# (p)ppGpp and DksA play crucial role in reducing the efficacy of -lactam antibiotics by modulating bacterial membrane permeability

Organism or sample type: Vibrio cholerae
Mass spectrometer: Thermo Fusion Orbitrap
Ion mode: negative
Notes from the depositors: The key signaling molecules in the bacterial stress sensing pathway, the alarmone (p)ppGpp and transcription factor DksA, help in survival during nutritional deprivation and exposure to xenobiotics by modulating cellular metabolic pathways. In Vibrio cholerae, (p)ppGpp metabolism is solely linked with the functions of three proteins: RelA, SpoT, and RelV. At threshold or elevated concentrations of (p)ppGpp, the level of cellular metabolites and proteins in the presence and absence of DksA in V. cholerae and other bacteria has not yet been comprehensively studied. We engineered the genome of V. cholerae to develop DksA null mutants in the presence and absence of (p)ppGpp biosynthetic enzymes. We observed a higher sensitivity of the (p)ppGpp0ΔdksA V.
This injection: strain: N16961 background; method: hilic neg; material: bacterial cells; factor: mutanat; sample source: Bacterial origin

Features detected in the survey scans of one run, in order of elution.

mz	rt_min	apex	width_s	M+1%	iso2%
158.0821	8.79	5.5e3	193	-	-
264.9136	8.79	5.2e3	103	-	-
141.0920	8.79	4.9e3	89	-	-
352.8619	8.82	2.4e4	504	-	-
344.8487	8.82	9.7e3	110	-	-
630.8196	8.85	7.8e3	74	-	-
654.8637	8.85	5.4e3	90	-	-
334.8958	8.88	1.4e4	243	-	-
125.9000	8.88	5.2e3	53	-	-
328.8174	8.91	1.1e4	344	-	-
588.8086	8.91	6.3e3	58	-	-
241.2174	8.94	1.1e4	227	-	-
248.8688	8.94	5.1e3	19	-	-
172.8991	8.94	4.9e3	67	-	-
132.8677	8.97	9.9e3	99	-	-
89.0242	9.00	5.2e4	12	-	-
428.8569	9.00	7.7e3	223	-	-
584.7927	9.00	5.8e3	106	-	-
90.9356	9.03	6.5e3	358	-	-
410.8203	9.03	5.9e3	11	-	-
118.9694	9.06	3.1e4	356	-	-
106.0409	9.06	2.2e4	376	-	-
510.8600	9.06	6.2e3	28	-	-
78.9187	9.06	6.0e3	101	-	-
490.7741	9.06	5.6e3	103	-	-
568.8184	9.06	5.1e3	21	-	-
170.9021	9.09	1.3e4	184	-	-
606.7757	9.09	5.6e3	94	-	-
84.0089	9.11	5.9e3	28	-	-
339.2002	9.14	6.2e3	214	-	-
211.1340	9.14	5.0e3	12	-	-
180.8399	9.17	1.0e4	43	-	-
416.8412	9.17	7.3e3	34	-	-
282.2522	9.17	7.1e3	135	-	-
404.8123	9.17	6.9e3	39	-	-
376.9448	9.17	6.7e3	32	-	-
326.1109	9.17	5.7e3	81	-	-
120.0565	9.17	4.9e3	67	-	-
232.8374	9.20	7.5e3	135	-	-
384.7839	9.20	5.1e3	156	-	-
89.0242	9.23	5.6e4	43	-	-
548.8159	9.23	1.1e4	81	-	-
130.9571	9.23	5.2e3	34	-	-
330.8797	9.26	1.1e4	175	-	-
159.9922	9.26	6.2e3	191	-	-
270.9161	9.29	1.5e4	122	-	-
155.0713	9.29	5.4e3	108	-	-
346.9283	9.29	5.2e3	73	-	-
408.8284	9.32	9.3e3	338	-	-
426.7942	9.32	8.9e3	165	-	-
112.0402	9.32	5.8e3	67	-	-
474.8834	9.35	1.2e4	423	-	-
490.9149	9.35	7.8e3	156	-	-
312.8488	9.35	6.2e3	202	-	-
215.0328	9.35	5.1e3	55	-	-
392.9378	9.38	1.2e4	520	-	-
135.0310	9.38	5.5e3	19	-	-
98.9667	9.41	5.0e4	30	-	-
450.8386	9.44	1.4e4	426	-	-
157.0517	9.44	5.4e3	14	-	-
311.1689	9.47	3.3e4	407	-	-
246.8716	9.47	7.6e3	101	-	-
306.8353	9.47	7.4e3	168	-	-
135.8946	9.47	5.5e3	101	-	-
362.9381	9.47	5.1e3	25	-	-
524.7716	9.50	8.1e3	71	-	-
213.1860	9.50	5.9e3	220	-	-
132.0566	9.50	5.4e3	326	-	-
201.0255	9.53	4.6e4	140	-	-
428.7918	9.53	8.4e3	76	-	-
173.1182	9.53	6.3e3	363	-	-
136.9910	9.53	6.0e3	170	-	-
530.8501	9.53	5.6e3	172	-	-
624.7461	9.53	5.5e3	55	-	-
352.9971	9.56	5.7e3	152	-	-
486.8156	9.59	6.6e3	189	-	-
173.5501	9.59	5.8e3	19	-	-
115.0399	9.62	4.1e4	81	-	-
236.8613	9.65	9.9e3	234	-	-
161.9445	9.68	5.6e3	317	-	-
171.1026	9.71	3.5e4	209	12	-
141.0919	9.71	5.8e3	117	-	-
109.0406	9.73	2.1e4	221	-	-
506.8055	9.76	6.9e3	283	-	-
134.0358	9.76	5.8e3	122	-	-
312.9328	9.76	5.0e3	23	-	-
604.7825	9.79	5.3e3	16	-	-
111.0086	9.85	5.4e3	229	-	-
98.9667	9.91	5.0e4	16	-	-
143.0712	9.94	3.8e4	87	12	-
127.0011	9.97	4.6e4	12	-	-
157.0869	10.00	3.5e4	23	-	-
114.0559	10.00	6.4e3	252	-	-
87.0449	10.00	6.1e3	347	-	-
550.8137	10.03	7.3e3	156	-	-
135.0310	10.03	5.9e3	44	-	-
392.7970	10.03	5.8e3	138	-	-
406.9494	10.03	5.0e3	28	-	-
670.8379	10.06	6.9e3	92	-	-
129.0192	10.06	5.3e3	168	-	-
